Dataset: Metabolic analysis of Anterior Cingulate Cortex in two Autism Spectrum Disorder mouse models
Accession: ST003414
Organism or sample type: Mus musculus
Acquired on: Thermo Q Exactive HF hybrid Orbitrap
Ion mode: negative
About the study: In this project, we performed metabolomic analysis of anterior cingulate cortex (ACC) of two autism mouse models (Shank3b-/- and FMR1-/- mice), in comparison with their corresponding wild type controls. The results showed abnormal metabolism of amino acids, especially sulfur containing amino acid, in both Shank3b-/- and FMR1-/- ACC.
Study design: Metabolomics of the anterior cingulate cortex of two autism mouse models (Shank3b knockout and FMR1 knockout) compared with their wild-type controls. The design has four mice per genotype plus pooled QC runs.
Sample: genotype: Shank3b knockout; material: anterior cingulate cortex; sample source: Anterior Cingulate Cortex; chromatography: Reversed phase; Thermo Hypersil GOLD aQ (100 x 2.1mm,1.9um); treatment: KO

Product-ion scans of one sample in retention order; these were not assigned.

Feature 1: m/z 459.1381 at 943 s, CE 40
459.135 100.00
302.306 46.90
214.915 35.62
441.124 25.42
270.923 20.00

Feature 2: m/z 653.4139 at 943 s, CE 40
409.191 100.00
508.517 53.08
415.798 49.24
270.001 44.38
412.827 44.07
96.061 43.02
345.919 42.50

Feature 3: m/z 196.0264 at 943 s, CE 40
132.014 100.00
133.010 88.43
176.020 76.32
178.016 40.26
78.959 33.94
59.014 26.17

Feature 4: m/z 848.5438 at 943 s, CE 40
302.288 100.00
283.265 61.91
303.234 45.83
495.948 27.71
257.741 20.50
61.049 18.52

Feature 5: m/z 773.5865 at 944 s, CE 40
773.595 100.00
712.382 16.99
679.706 16.89
456.154 15.98
259.719 14.60
130.085 14.58
62.912 14.12

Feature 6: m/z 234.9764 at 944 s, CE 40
59.014 100.00

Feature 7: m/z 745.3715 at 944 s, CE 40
685.346 100.00
501.092 79.15
302.307 31.05
426.832 27.64
137.954 27.59
86.083 24.06
87.893 20.28

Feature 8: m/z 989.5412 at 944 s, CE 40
501.093 100.00
745.313 29.76
727.305 16.04
302.307 11.19
487.054 9.20
302.274 7.71
92.068 7.06
87.861 6.70

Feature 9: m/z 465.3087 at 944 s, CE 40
302.292 100.00
59.014 96.73
263.181 29.91
342.932 28.86

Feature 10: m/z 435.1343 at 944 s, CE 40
302.285 100.00
435.132 55.81
114.179 34.79
329.633 34.64
101.145 31.64
57.075 27.37
53.435 26.51
53.715 25.27
56.823 24.66

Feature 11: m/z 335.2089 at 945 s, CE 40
304.184 100.00
108.997 21.37
302.287 20.25
288.154 15.53
165.006 9.14
142.926 7.97
322.196 7.71
60.975 7.59
134.994 7.40
76.970 6.55
320.180 6.49
150.010 5.70
109.997 5.58
90.986 5.44
90.874 5.31

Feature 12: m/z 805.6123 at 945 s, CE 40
78.959 100.00
255.233 36.08
644.505 25.02
731.568 23.62
423.182 15.60
96.970 14.44
158.839 12.70
149.014 11.46
84.889 10.93

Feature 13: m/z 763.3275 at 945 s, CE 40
274.882 100.00
519.102 27.69
501.095 25.56
302.316 15.49
302.278 13.10
750.592 9.76
80.974 9.74
80.875 9.30
142.004 8.18

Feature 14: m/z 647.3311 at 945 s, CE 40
647.333 100.00
255.235 80.47
78.959 58.25
302.308 51.46
152.996 31.86
391.230 24.74
172.962 22.19
198.135 22.03
110.140 20.90
218.959 20.65
560.324 20.63
117.990 19.06
142.092 18.13

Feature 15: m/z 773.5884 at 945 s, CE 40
773.598 100.00
281.251 16.35
287.937 13.68
385.826 13.22
68.101 13.13
93.929 13.04

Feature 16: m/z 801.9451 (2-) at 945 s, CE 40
114.186 100.00
172.963 92.82
460.721 85.64
181.093 79.93
255.236 78.96
172.695 77.05
115.922 75.34
153.362 71.44

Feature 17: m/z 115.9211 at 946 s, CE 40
115.921 100.00
99.926 38.57

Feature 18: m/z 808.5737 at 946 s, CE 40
255.234 100.00
78.959 41.99
302.298 33.94
125.001 17.37
673.478 15.17
419.254 10.67
61.946 8.53
68.930 8.07
236.760 7.95
267.842 7.93
181.982 6.99

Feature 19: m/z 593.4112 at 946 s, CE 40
149.139 100.00
374.842 91.36
115.103 86.57
427.832 84.52
80.968 82.52
145.977 72.66

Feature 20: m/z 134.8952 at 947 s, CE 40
134.895 100.00
99.926 6.23
93.035 1.70

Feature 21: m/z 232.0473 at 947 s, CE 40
232.047 100.00
59.014 67.19
143.926 16.81
99.927 12.92

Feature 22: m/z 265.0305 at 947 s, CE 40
133.010 100.00
265.031 30.71
221.024 21.11
131.015 18.90
247.019 13.37
226.214 11.95
96.961 10.49
127.115 9.96

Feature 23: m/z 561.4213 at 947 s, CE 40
561.422 100.00
428.727 13.53
436.150 11.38
230.166 11.25

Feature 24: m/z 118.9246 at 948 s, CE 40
118.925 100.00
101.925 3.77
99.926 2.00
53.962 1.05

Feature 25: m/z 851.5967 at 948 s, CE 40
607.375 100.00
851.592 65.38
591.342 30.37
363.149 21.68
437.168 19.65
491.763 19.47
302.286 19.21
211.984 18.90
184.939 18.09

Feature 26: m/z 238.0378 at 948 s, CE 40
59.014 100.00
60.017 17.61
96.090 17.14
152.106 16.15
100.122 15.83

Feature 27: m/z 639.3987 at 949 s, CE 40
395.176 100.00
639.399 32.40
363.150 29.79
379.144 4.51

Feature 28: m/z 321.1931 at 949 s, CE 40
321.193 100.00
303.182 41.50
76.970 35.62
302.306 13.13
94.981 12.56
150.989 9.60
305.160 5.14
85.995 4.28

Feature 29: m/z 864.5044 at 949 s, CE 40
115.921 100.00
130.945 43.14
78.959 10.73
100.934 7.57
302.288 5.31
485.736 4.92

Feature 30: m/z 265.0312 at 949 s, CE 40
133.010 100.00
265.030 28.64
221.024 22.99
131.015 21.06
96.960 11.33
155.881 10.11
151.984 9.64
126.118 8.81

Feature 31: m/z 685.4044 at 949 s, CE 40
381.160 100.00
625.383 57.23
363.150 35.23
365.128 9.30
423.115 6.35
441.126 5.04
210.956 4.24

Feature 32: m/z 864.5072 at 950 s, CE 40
115.921 100.00
130.945 39.79
302.271 8.88
78.959 6.43
302.313 5.98
100.934 4.81

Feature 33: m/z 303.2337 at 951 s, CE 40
303.234 100.00
259.245 8.83

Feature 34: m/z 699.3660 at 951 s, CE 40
699.363 100.00
395.175 32.98
302.305 32.96
455.141 30.64
423.116 20.43
302.266 18.59
639.399 16.42
78.960 13.94
386.933 10.86
97.130 10.23

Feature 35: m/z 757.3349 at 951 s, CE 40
115.921 100.00
130.945 46.70
302.302 22.64
267.279 14.32
384.962 14.27
567.703 13.32
194.895 12.87
174.085 12.18

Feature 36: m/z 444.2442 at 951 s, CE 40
444.244 100.00
302.295 88.53
144.950 18.46
183.838 16.76

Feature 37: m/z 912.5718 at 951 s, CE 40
369.585 100.00
182.163 95.14
361.801 93.83

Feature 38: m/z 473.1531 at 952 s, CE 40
473.152 100.00
228.929 19.92
423.115 9.64
270.922 8.99
441.127 8.73
284.939 7.37
455.141 7.21
191.218 6.91
117.066 6.58
248.743 6.19
84.911 6.19

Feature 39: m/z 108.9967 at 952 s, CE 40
76.970 100.00
108.997 28.88
94.981 28.00
90.986 5.66
60.975 4.17

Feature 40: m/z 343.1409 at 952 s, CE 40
343.141 100.00
302.301 61.57
177.904 48.36
99.926 30.69
302.266 18.81
115.921 18.53
194.904 18.19
331.065 15.12
153.082 15.00
52.916 13.50
